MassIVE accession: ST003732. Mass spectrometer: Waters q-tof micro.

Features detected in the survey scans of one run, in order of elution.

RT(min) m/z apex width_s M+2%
1.59 515.297 1.4e3 4 -
1.61 424.282 1.1e4 4 11
1.61 250.178 8.3e3 3 -
1.61 193.159 5.3e3 3 -
1.61 237.149 5.1e3 4 -
1.61 228.196 1.2e4 3 -
1.61 408.308 9.3e3 3 -
1.61 175.149 8.5e3 3 -
1.61 431.384 7.1e3 3 -
1.61 163.149 2.8e3 3 -
1.61 266.151 2.7e3 3 -
1.61 211.169 2.6e3 3 -
1.61 191.144 1.5e3 3 -
1.61 244.191 1.4e3 2 -
1.62 226.180 2.5e3 3 -
1.62 209.154 2.5e3 3 -
1.62 210.185 2.3e3 2 -
1.62 406.292 2.1e3 3 -
1.62 222.182 2.0e3 4 -
1.62 109.102 1.8e3 3 -
1.62 133.102 1.7e3 3 -
1.62 221.175 5.8e3 3 -
1.62 173.133 4.6e3 3 -
1.62 362.304 2.9e3 3 -
1.62 496.421 2.3e3 3 -
1.62 95.086 1.9e3 3 -
1.62 422.267 1.7e3 4 -
1.62 266.172 5.9e3 3 -
1.62 251.180 1.5e3 4 -
1.63 282.280 7.1e3 3 -
1.64 369.384 6.1e3 3 -
1.64 482.322 1.8e3 3 -
1.66 388.394 1.5e3 3 -
1.67 435.370 1.5e3 3 -
1.69 391.341 2.3e3 3 -
1.69 538.389 2.1e3 2 -
1.71 509.380 2.5e3 2 -
1.71 228.196 9.1e3 3 -
1.71 211.171 1.6e3 2 -
1.72 250.179 6.9e3 4 -
1.72 237.150 6.2e3 4 -
1.72 408.309 5.6e3 3 -
1.72 193.159 4.7e3 3 -
1.72 266.173 3.7e3 2 -
1.72 508.377 7.4e3 3 -
1.72 221.176 5.2e3 3 -
1.72 181.159 3.7e3 3 -
1.72 244.191 2.6e3 2 -
1.72 425.286 2.1e3 3 -
1.72 198.186 2.0e3 2 -
1.72 173.132 1.8e3 3 -
1.72 109.101 1.7e3 3 -
1.72 226.181 1.5e3 4 -
1.72 175.149 6.8e3 2 -
1.72 431.384 5.4e3 3 -
1.72 163.148 3.7e3 4 -
1.73 362.302 2.6e3 3 -
1.73 266.151 2.3e3 3 -
1.73 222.181 1.6e3 5 -
1.73 227.164 1.5e3 3 -
1.73 211.169 2.1e3 2 -
1.73 347.317 1.5e3 3 -
1.76 446.418 1.7e3 3 -
1.76 338.340 1.5e3 3 -
1.78 402.395 7.9e3 3 4
1.79 510.390 2.5e3 3 -
1.80 510.394 2.1e3 2 -
1.80 104.107 1.7e3 3 -
1.83 358.369 1.2e4 3 -
1.85 384.384 3.9e3 3 -
1.88 591.453 2.9e3 3 -
1.89 591.447 2.6e3 3 -
1.90 338.342 2.3e3 11 -
1.94 379.315 1.5e3 3 -
1.94 456.405 1.9e3 4 -
1.95 456.401 1.9e3 4 -
2.04 971.567 1.9e3 2 28
2.08 284.294 1.5e3 3 -
2.12 310.311 8.1e3 3 5
2.20 415.272 2.2e3 4 -
2.21 167.034 1.2e4 3 -
2.21 279.160 7.7e3 3 4
2.21 436.341 8.6e3 3 7
2.21 588.448 2.0e3 3 -
2.21 571.422 1.6e3 2 -
2.22 392.288 9.0e3 3 -
2.22 593.403 2.1e3 3 -
2.22 621.309 5.2e3 3 -
2.22 788.550 2.6e3 3 -
2.23 643.295 1.4e3 3 -
2.23 666.364 1.9e3 4 -
2.23 679.363 1.6e3 2 -
2.24 659.265 2.4e3 4 -
2.25 401.340 7.6e3 3 -
2.26 536.406 2.8e3 3 -
2.27 393.297 5.0e3 3 -
2.27 371.313 2.0e3 3 -
2.28 129.055 1.7e3 3 -
2.28 409.272 2.3e3 3 -
2.29 1027.591 2.1e3 3 -
2.33 822.562 1.4e3 2 -
2.33 622.443 1.5e3 3 -
2.34 746.535 2.1e3 6 -
2.39 298.311 2.3e3 3 -
2.40 722.534 3.4e3 3 -
2.41 494.360 3.2e3 3 -
2.45 934.641 4.2e3 3 26
2.46 939.595 2.0e3 2 -
2.46 748.549 5.9e3 3 13
2.49 798.564 3.5e3 3 -
2.50 368.425 7.2e3 3 5
2.50 459.301 1.5e3 2 -
2.52 484.435 2.6e3 3 -
2.54 734.526 1.7e3 2 -
2.54 749.556 1.9e3 1 -
2.54 312.326 2.0e3 3 -
2.59 774.563 3.5e3 5 16
2.62 822.482 4.8e3 3 27
2.66 748.547 4.3e3 3 -
2.69 736.552 3.4e3 3 -
2.70 226.217 1.4e3 2 -
2.70 303.305 5.5e3 3 -
2.70 254.249 1.8e3 2 -
2.70 312.327 1.6e3 3 -
2.71 240.232 1.7e3 3 -
2.72 734.537 1.6e3 2 -
2.74 722.534 8.9e3 3 12
2.75 762.567 3.2e3 3 -
2.77 540.430 2.1e3 3 -
2.80 776.578 1.6e3 6 -
2.82 748.550 6.1e3 8 -
2.82 762.602 1.6e3 4 -
2.83 749.557 2.2e3 1 -
2.84 750.565 4.8e3 3 -
2.87 647.520 1.5e3 2 -
2.87 749.553 2.9e3 5 -
2.91 509.327 1.7e3 3 -
2.91 650.476 9.3e3 3 10
2.92 403.375 1.6e3 2 -
2.93 673.526 3.2e3 3 -
2.93 684.497 2.6e3 3 -
2.94 775.569 1.8e3 6 -
2.94 622.480 1.6e3 3 -
2.94 746.529 1.5e3 5 -
2.96 774.564 3.9e3 5 -
2.97 676.491 4.5e3 4 -
2.97 752.532 1.6e3 2 -
2.98 772.547 3.7e3 3 -
2.98 852.555 3.5e3 2 -
2.99 566.456 2.3e3 3 -
2.99 774.558 2.3e3 2 -
2.99 566.452 2.2e3 2 -
3.01 752.521 1.6e3 3 30
3.03 775.564 1.5e3 2 -
3.05 798.561 4.7e3 3 -
3.05 814.536 1.9e3 2 -
3.05 726.508 2.4e3 4 -
3.06 726.495 1.5e3 2 -
3.06 774.562 6.0e3 2 -
3.07 774.566 6.3e3 4 -
3.08 440.411 2.3e3 3 -
3.09 752.529 3.0e3 2 -
3.09 751.567 2.5e3 2 -
3.11 722.534 1.9e3 3 -
3.14 385.274 1.6e3 2 -
3.14 339.289 1.8e3 3 -
3.15 746.528 1.4e3 3 -
3.16 752.524 5.8e3 4 -
3.16 774.552 1.5e3 4 -
3.17 828.554 6.2e3 4 21
3.18 734.539 1.7e3 3 -
3.19 854.569 3.3e3 3 16
3.20 661.526 3.4e3 3 -
3.21 703.508 1.9e3 6 -
3.21 724.549 2.2e3 3 16
3.21 664.491 1.6e3 3 -
3.22 623.502 2.2e3 8 -
3.22 900.555 2.0e3 3 -
3.22 708.553 1.7e3 3 -
3.22 802.541 2.4e3 3 -
3.22 729.520 2.3e3 2 -
3.23 814.553 1.8e3 2 -
3.23 430.378 4.8e3 3 6
3.24 469.366 4.9e3 3 -
3.24 485.341 2.1e3 2 -
3.24 804.562 1.8e3 2 -
3.24 429.374 9.9e3 3 -
3.26 854.577 1.7e3 2 -
3.27 719.570 2.4e3 4 -
3.27 658.480 2.1e3 2 -
3.27 746.532 2.0e3 3 65
3.27 658.474 1.9e3 4 -
3.28 687.541 2.1e3 3 -
3.28 690.505 1.8e3 5 -
3.28 818.591 4.0e3 4 14
3.29 680.523 9.5e3 3 -
3.29 700.491 5.0e3 4 -
3.29 720.572 1.6e3 2 -
3.29 800.578 1.9e3 3 -
3.31 730.532 1.6e3 11 -
